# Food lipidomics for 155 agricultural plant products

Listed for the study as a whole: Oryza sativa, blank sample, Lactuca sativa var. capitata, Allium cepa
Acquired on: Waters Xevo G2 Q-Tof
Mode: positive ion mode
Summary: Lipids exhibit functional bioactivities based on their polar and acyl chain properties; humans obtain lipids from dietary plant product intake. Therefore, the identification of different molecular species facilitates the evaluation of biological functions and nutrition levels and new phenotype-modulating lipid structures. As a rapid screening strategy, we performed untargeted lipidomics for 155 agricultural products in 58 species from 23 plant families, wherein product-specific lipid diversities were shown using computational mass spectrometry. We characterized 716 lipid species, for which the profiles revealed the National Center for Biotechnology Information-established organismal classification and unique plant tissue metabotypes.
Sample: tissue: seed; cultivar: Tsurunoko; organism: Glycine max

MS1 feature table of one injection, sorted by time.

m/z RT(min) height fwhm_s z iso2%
171.1005 2.53 6.4e2 2 - -
244.1507 2.53 6.3e2 2 - -
137.0969 2.53 1.2e3 2 - -
269.1719 2.53 9.2e2 2 - -
380.3122 2.53 7.7e2 2 - -
223.1336 2.53 7.0e2 3 - -
282.2738 2.53 5.6e2 2 - -
626.4148 2.54 1.1e3 2 - -
153.0923 2.54 7.0e2 3 - -
690.4646 2.54 6.5e2 3 - -
256.1533 2.54 5.4e2 2 - -
283.2630 2.54 9.3e2 3 - -
255.1247 2.54 7.0e2 7 - -
229.1417 2.54 1.2e3 5 - -
274.1659 2.54 1.1e3 4 - -
239.1293 2.54 9.9e2 4 - -
269.2401 2.54 8.0e2 2 - -
195.1372 2.54 7.4e2 2 - -
134.1172 2.54 6.9e2 1 - -
391.2848 2.55 1.1e3 3 - -
600.4178 2.55 9.2e2 2 - -
267.1529 2.55 8.8e2 2 - -
262.1727 2.55 7.0e2 1 - -
246.1707 2.55 8.5e2 5 - -
314.2779 2.55 7.0e2 3 - -
626.4017 2.55 6.5e2 2 - -
255.1909 2.55 6.1e2 3 - -
243.1250 2.55 5.9e2 2 - -
313.2730 2.56 1.6e3 3 - -
139.0485 2.56 1.2e3 2 - -
197.1513 2.56 7.7e2 1 - -
199.0976 2.56 6.1e2 4 - -
348.3100 2.56 1.6e3 3 - -
369.2404 2.56 1.4e3 3 - -
260.1455 2.56 1.0e3 2 - -
213.1132 2.56 9.3e2 4 - -
127.1089 2.56 7.5e2 2 - -
121.1222 2.56 6.1e2 4 - -
282.2786 2.57 2.2e3 3 - -
251.1853 2.57 1.1e3 10 - -
600.4089 2.57 8.4e2 2 - -
271.1544 2.57 7.3e2 5 - -
187.0959 2.57 6.6e2 7 - -
683.5420 2.57 1.4e3 1 1 -
369.2351 2.57 1.3e3 3 - -
237.1481 2.57 7.9e2 3 - -
195.1240 2.57 6.7e2 6 - -
303.2891 2.57 5.5e2 4 - -
244.1548 2.58 1.1e3 1 - -
674.4633 2.58 9.9e2 3 1 -
812.5627 2.58 9.4e2 2 - -
239.1664 2.58 8.9e2 2 - -
262.1653 2.58 8.8e2 3 - -
269.1782 2.58 5.9e2 3 - -
179.1046 2.58 5.5e2 1 - -
213.1456 2.58 9.1e2 2 - -
257.1379 2.58 6.6e2 9 - -
167.1124 2.58 6.0e2 4 - -
139.0530 2.58 9.6e2 2 - -
197.1192 2.58 8.5e2 2 - -
173.0830 2.58 5.5e2 2 - -
269.2499 2.59 1.1e3 5 - -
193.1413 2.59 7.5e2 3 - -
251.1245 2.59 6.3e2 2 - -
227.2011 2.59 6.2e2 12 - -
153.0897 2.59 5.5e2 3 - -
271.2747 2.60 1.5e3 18 - -
248.1505 2.60 7.5e2 2 - -
185.0810 2.60 6.2e2 2 - -
119.0870 2.60 5.9e2 3 - -
269.2461 2.60 1.1e3 4 - -
201.1126 2.60 1.0e3 6 - -
239.1315 2.60 7.3e2 2 - -
244.1529 2.60 6.5e2 2 - -
290.1589 2.60 5.7e2 2 - -
443.3275 2.61 1.4e3 3 - -
391.2797 2.61 1.2e3 6 - -
311.2935 2.61 7.8e2 4 - -
444.3312 2.61 7.7e2 2 - -
201.1090 2.61 7.4e2 2 - -
241.1456 2.61 6.5e2 3 - -
285.1730 2.61 6.0e2 1 - -
267.1244 2.61 5.9e2 3 - -
297.2405 2.62 8.0e2 2 - -
171.1458 2.62 7.8e2 3 - -
352.3184 2.62 6.5e2 5 - -
812.5485 2.62 8.0e2 2 - -
269.1718 2.62 8.0e2 2 - -
223.1053 2.62 7.3e2 2 - -
153.0924 2.62 6.2e2 3 - -
228.1359 2.62 5.4e2 2 - -
283.2651 2.62 9.4e2 3 - -
418.2915 2.62 9.2e2 3 - -
594.4106 2.62 7.2e2 3 - -
289.1785 2.62 6.6e2 2 - -
195.1378 2.62 6.6e2 3 - -
147.9338 2.63 1.9e3 4 - -
246.1678 2.63 9.1e2 1 - -
225.1152 2.63 6.8e2 3 - -
185.1159 2.63 7.5e2 5 - -
253.1380 2.63 7.3e2 2 - -
318.1908 2.63 6.6e2 3 - -
165.0902 2.63 5.5e2 4 - -
170.1274 2.64 1.6e3 4 - -
188.9584 2.64 1.2e3 6 - -
171.1525 2.64 8.6e2 3 - -
209.1215 2.64 8.3e2 2 - -
245.1415 2.64 7.0e2 4 - -
182.1909 2.64 7.4e2 2 - -
166.9584 2.64 7.2e2 2 - -
815.5489 2.64 6.6e2 2 - -
392.2859 2.64 5.9e2 2 - -
269.1788 2.64 5.9e2 1 - -
269.1370 2.64 5.9e2 1 - -
213.1476 2.64 5.6e2 2 - -
283.1551 2.65 9.0e2 3 - -
566.3805 2.65 5.9e2 3 - -
211.0924 2.65 1.1e3 1 - -
229.1059 2.65 5.6e2 2 - -
267.1496 2.65 1.6e3 2 - -
241.1429 2.65 9.4e2 4 - -
262.1626 2.65 8.5e2 2 - -
293.1797 2.65 8.2e2 2 - -
271.1934 2.65 7.9e2 2 - -
228.1977 2.66 1.6e3 2 - -
260.1499 2.66 9.8e2 2 - -
251.1266 2.66 9.6e2 3 - -
195.1265 2.66 8.7e2 2 - -
215.1653 2.66 7.7e2 1 - -
255.1941 2.66 5.8e2 2 - -
714.5098 2.66 5.8e2 3 - -
395.3638 2.67 1.1e3 3 1 -
225.1113 2.67 9.4e2 4 - -
244.1578 2.67 5.8e2 3 - -
374.3272 2.67 1.4e3 2 - -
129.1025 2.67 9.8e2 5 - -
395.2568 2.67 9.7e2 2 - -
163.1301 2.67 7.0e2 2 - -
280.1641 2.67 7.0e2 3 - -
379.2800 2.68 1.9e3 3 1 -
815.5626 2.68 1.0e3 4 - -
139.1109 2.68 5.6e2 3 - -
157.0868 2.68 1.1e3 16 - -
269.1342 2.68 1.1e3 2 - -
270.2801 2.68 8.6e2 3 - -
111.0799 2.68 8.1e2 2 - -
139.0454 2.68 6.6e2 2 - -
391.2870 2.69 1.3e3 6 - -
255.1240 2.69 1.1e3 1 - -
272.1525 2.69 7.3e2 2 - -
245.1353 2.69 6.2e2 3 - -
211.0971 2.69 6.1e2 5 - -
213.1452 2.69 5.9e2 2 - -
814.5610 2.69 1.7e3 4 - -
197.1192 2.69 9.4e2 5 - -
267.1200 2.69 8.6e2 1 - -
119.0902 2.69 8.4e2 13 - -
127.0763 2.69 6.9e2 9 - -
251.1708 2.69 6.8e2 2 - -
384.3450 2.69 6.2e2 2 - -
253.1420 2.69 7.6e2 2 - -
241.1496 2.69 6.6e2 2 - -
146.9786 2.69 6.0e2 5 - -
165.0890 2.69 5.6e2 2 - -
394.3383 2.69 5.5e2 3 - -
253.1813 2.70 5.9e2 2 - -
269.2487 2.70 1.1e3 8 - -
239.1281 2.70 8.6e2 9 - -
195.1399 2.70 7.0e2 6 - -
153.1280 2.70 6.9e2 2 - -
243.1270 2.70 5.5e2 2 - -
255.1562 2.71 8.0e2 2 - -
524.3925 2.71 8.0e2 1 - -
245.1414 2.71 6.4e2 2 - -
283.2625 2.71 1.7e3 3 1 -
591.4201 2.71 1.7e3 2 - -
181.1260 2.71 9.7e2 2 - -
199.1680 2.71 8.8e2 3 - -
288.1802 2.71 7.5e2 3 - -
225.1520 2.71 5.6e2 6 - -
229.1072 2.71 5.4e2 2 - -
271.2709 2.72 1.3e3 3 - -
311.2938 2.72 1.0e3 11 - -
246.1673 2.72 9.9e2 2 - -
329.2693 2.72 7.8e2 3 - -
385.3419 2.72 6.6e2 3 - -
280.1608 2.72 5.8e2 3 - -
251.1873 2.72 9.8e2 4 - -
101.0598 2.72 9.4e2 4 - -
346.2948 2.72 8.8e2 1 1 -
193.1231 2.72 7.9e2 4 - -
213.1518 2.72 7.8e2 4 - -
678.4778 2.72 6.0e2 4 - -
504.3280 2.72 5.5e2 3 - -
185.1190 2.73 9.3e2 7 - -
253.1404 2.73 7.8e2 2 - -
243.1205 2.73 6.6e2 3 - -
304.1756 2.73 6.3e2 6 - -
217.1034 2.73 5.6e2 4 - -
384.3522 2.74 1.5e3 2 - -
123.0809 2.74 9.7e2 6 - -
274.1646 2.74 8.9e2 3 - -
443.3750 2.74 8.4e2 3 - -
153.0923 2.74 8.2e2 6 - -
255.1613 2.74 7.7e2 2 - -
900.8067 2.74 5.8e2 4 - -
267.1514 2.74 1.7e3 4 - -
213.1137 2.74 1.2e3 7 - -
272.1492 2.74 6.0e2 6 - -
257.1349 2.74 5.7e2 4 - -
303.2306 2.75 1.1e3 3 - -
167.1067 2.75 1.0e3 8 - -
197.1200 2.75 9.4e2 5 - -
260.1516 2.75 8.7e2 5 - -
134.1152 2.75 7.4e2 2 - -
389.1437 2.75 6.2e2 2 - -
258.1347 2.75 5.6e2 2 - -
169.1200 2.75 5.6e2 3 - -
188.9585 2.75 1.8e3 8 - -
190.9583 2.75 1.4e3 8 - -
139.0495 2.75 1.1e3 8 - -
394.2126 2.75 9.2e2 3 - -
815.5708 2.75 7.0e2 4 - -
149.9321 2.75 2.3e3 9 - -
814.5540 2.75 1.9e3 4 - -
197.1536 2.75 1.1e3 1 - -
246.1717 2.75 8.3e2 6 - -
387.1455 2.75 8.1e2 3 - -
389.1566 2.75 7.8e2 3 - -
113.0604 2.75 7.1e2 4 - -
309.2106 2.75 6.7e2 2 - -
170.1292 2.76 1.9e3 13 - -
171.1517 2.76 9.4e2 4 - -
213.1479 2.76 8.3e2 2 - -
283.2645 2.76 7.6e2 3 - -
229.1449 2.76 1.1e3 3 - -
245.1362 2.76 8.7e2 2 - -
227.2008 2.76 8.1e2 6 - -
199.1895 2.76 6.4e2 3 - -
133.0992 2.76 6.0e2 1 - -
211.1723 2.77 1.4e3 4 - -
260.1486 2.77 1.2e3 9 - -
129.1020 2.77 1.2e3 3 - -
199.0980 2.77 1.0e3 5 - -
209.1767 2.77 9.5e2 4 - -
295.1919 2.77 8.1e2 2 - -
898.7689 2.77 5.6e2 3 - -
109.1017 2.77 5.4e2 6 - -
163.1489 2.78 2.2e3 3 - -
226.1805 2.78 1.9e3 3 - -
191.1445 2.78 1.8e3 2 - -
794.5271 2.78 1.6e3 5 1 -
225.1121 2.78 1.2e3 3 - -
424.2831 2.78 1.2e3 4 - -
187.0969 2.78 8.5e2 10 - -
198.1843 2.78 8.1e2 3 - -
293.1731 2.78 7.4e2 4 - -
279.0949 2.78 7.3e2 3 - -
175.1468 2.78 6.9e2 4 - -
227.1750 2.78 6.8e2 4 - -
199.1321 2.78 5.7e2 9 - -
271.1574 2.78 5.4e2 4 - -
193.1568 2.79 1.1e3 4 - -
175.1510 2.79 1.0e3 3 - -
185.0836 2.79 9.5e2 7 - -
111.0816 2.79 7.4e2 3 - -
169.1269 2.79 6.0e2 6 - -
149.1349 2.79 5.9e2 4 - -
153.0893 2.79 5.7e2 4 - -
171.1485 2.80 1.7e3 3 - -
267.1391 2.80 7.3e2 5 - -
637.4558 2.80 6.8e2 4 - -
262.1651 2.80 6.5e2 4 - -
239.1254 2.81 8.2e2 2 - -
816.5713 2.81 6.9e2 4 - -
193.1224 2.81 6.2e2 3 - -
179.1069 2.81 9.1e2 4 - -
211.0921 2.81 7.4e2 3 - -
395.3615 2.82 1.6e3 4 - -
251.1873 2.82 1.1e3 3 - -
682.5229 2.82 7.8e2 4 - -
444.3708 2.82 7.4e2 1 - -
253.1817 2.82 8.9e2 5 - -
165.0921 2.82 8.6e2 2 - -
244.1548 2.82 8.4e2 9 - -
185.1172 2.82 7.1e2 3 - -
151.1104 2.82 6.4e2 6 - -
135.1005 2.82 5.7e2 2 - -
211.1341 2.83 1.9e3 55 - -
121.1241 2.83 9.6e2 17 - -
385.3500 2.83 8.7e2 8 - -
151.0982 2.83 8.3e2 5 - -
288.1799 2.83 8.0e2 5 - -
318.1920 2.83 6.1e2 3 - -
111.0840 2.83 6.0e2 3 - -
257.1369 2.83 5.9e2 4 - -
384.3458 2.83 2.0e3 6 - -
213.1090 2.83 7.9e2 3 - -
139.0746 2.83 6.9e2 1 - -
316.1754 2.83 6.3e2 3 - -
338.3418 2.84 1.8e3 8 - -
195.0992 2.84 1.0e3 2 - -
211.0976 2.84 9.5e2 5 - -
141.0953 2.84 8.6e2 4 - -
129.1062 2.84 7.5e2 6 - -
304.1772 2.84 6.1e2 2 - -
201.1144 2.84 9.7e2 3 - -
225.1139 2.84 8.9e2 2 - -
211.1013 2.84 8.2e2 6 - -
139.0445 2.84 7.7e2 4 - -
163.1334 2.84 6.6e2 10 - -
241.1468 2.85 7.1e2 4 - -
137.0938 2.85 6.4e2 1 - -
371.3117 2.85 6.3e2 2 - -
311.2897 2.85 7.7e2 3 - -
225.1469 2.85 6.6e2 2 - -
251.1823 2.86 1.0e3 2 - -
593.4429 2.86 1.0e3 2 - -
185.1219 2.86 8.6e2 3 - -
195.1441 2.86 6.2e2 3 - -
384.3437 2.86 1.9e3 3 - -
239.1288 2.86 7.5e2 2 - -
187.0955 2.86 6.4e2 6 - -
593.4358 2.86 5.8e2 3 - -
242.1422 2.87 6.7e2 4 - -
245.1390 2.87 8.0e2 4 - -
181.1242 2.87 6.6e2 3 - -
141.0924 2.88 9.6e2 4 - -
269.1389 2.88 7.6e2 15 - -
127.1101 2.88 5.7e2 3 - -
203.1297 2.88 6.8e2 2 - -
392.2912 2.88 6.8e2 2 - -
714.5107 2.88 6.3e2 2 - -
185.0783 2.88 5.6e2 2 - -
552.3949 2.88 1.3e3 2 - -
255.1590 2.88 1.2e3 9 - -
211.1308 2.88 1.1e3 2 - -
146.9817 2.88 8.5e2 2 - -
269.2493 2.89 8.5e2 4 - -
185.1192 2.89 8.1e2 5 - -
213.1452 2.89 7.7e2 2 - -
272.1504 2.89 7.3e2 2 - -
187.1277 2.89 5.4e2 3 - -
211.1015 2.89 7.0e2 5 - -
169.0840 2.90 1.6e3 2 - -
255.1202 2.90 8.5e2 1 - -
225.1132 2.90 8.2e2 3 - -
253.1826 2.90 7.7e2 3 - -
199.1712 2.90 6.0e2 2 - -
241.1429 2.90 7.9e2 5 - -
288.1842 2.90 7.4e2 2 - -
215.1255 2.90 6.1e2 8 - -
243.1203 2.90 5.8e2 4 - -
288.1749 2.91 9.8e2 2 - -
338.3310 2.91 8.6e2 3 - -
237.1477 2.91 6.6e2 5 - -
195.1378 2.91 6.8e2 8 - -
137.0978 2.91 5.9e2 10 - -
444.3817 2.92 1.7e3 3 - -
226.1810 2.92 9.4e2 3 - -
244.1226 2.92 7.4e2 3 - -
246.1754 2.92 7.0e2 3 - -
257.1362 2.92 6.9e2 7 - -
272.2227 2.92 6.3e2 4 - -
215.1300 2.92 5.8e2 5 - -
173.1327 2.92 1.4e3 4 - -
408.3085 2.92 1.4e3 4 1 -
211.1696 2.92 1.1e3 4 - -
444.3751 2.92 9.8e2 4 - -
163.1513 2.92 9.2e2 3 - -
227.1660 2.92 7.5e2 3 - -
424.2806 2.94 1.3e3 3 - -
229.1440 2.94 1.2e3 6 - -
181.1593 2.94 1.2e3 4 - -
245.1432 2.94 6.9e2 4 - -
227.1990 2.94 6.9e2 6 - -
143.1088 2.94 6.6e2 3 - -
175.1439 2.94 6.0e2 5 - -
229.1753 2.94 5.6e2 3 - -
225.1493 2.95 8.6e2 4 - -
272.1448 2.95 7.2e2 3 - -
392.2759 2.95 5.8e2 4 - -
220.1547 2.95 5.7e2 5 - -
338.3415 2.96 9.7e2 4 - -
269.1741 2.96 6.1e2 7 - -
251.1858 2.97 1.1e3 6 - -
419.3155 2.97 9.0e2 4 - -
253.1453 2.97 8.3e2 8 - -
262.1633 2.97 7.6e2 9 - -
790.5693 2.98 1.1e3 4 1 -
139.0787 2.98 9.6e2 6 - -
245.1374 2.98 9.6e2 10 - -
187.0993 2.98 8.0e2 4 - -
103.1131 2.98 6.2e2 4 - -
188.9552 2.99 1.2e3 4 - -
267.1391 2.99 1.2e3 4 - -
157.0889 2.99 9.8e2 8 - -
780.5383 2.99 7.4e2 3 - -
267.1207 2.99 6.8e2 3 - -
199.1663 2.99 6.1e2 6 - -
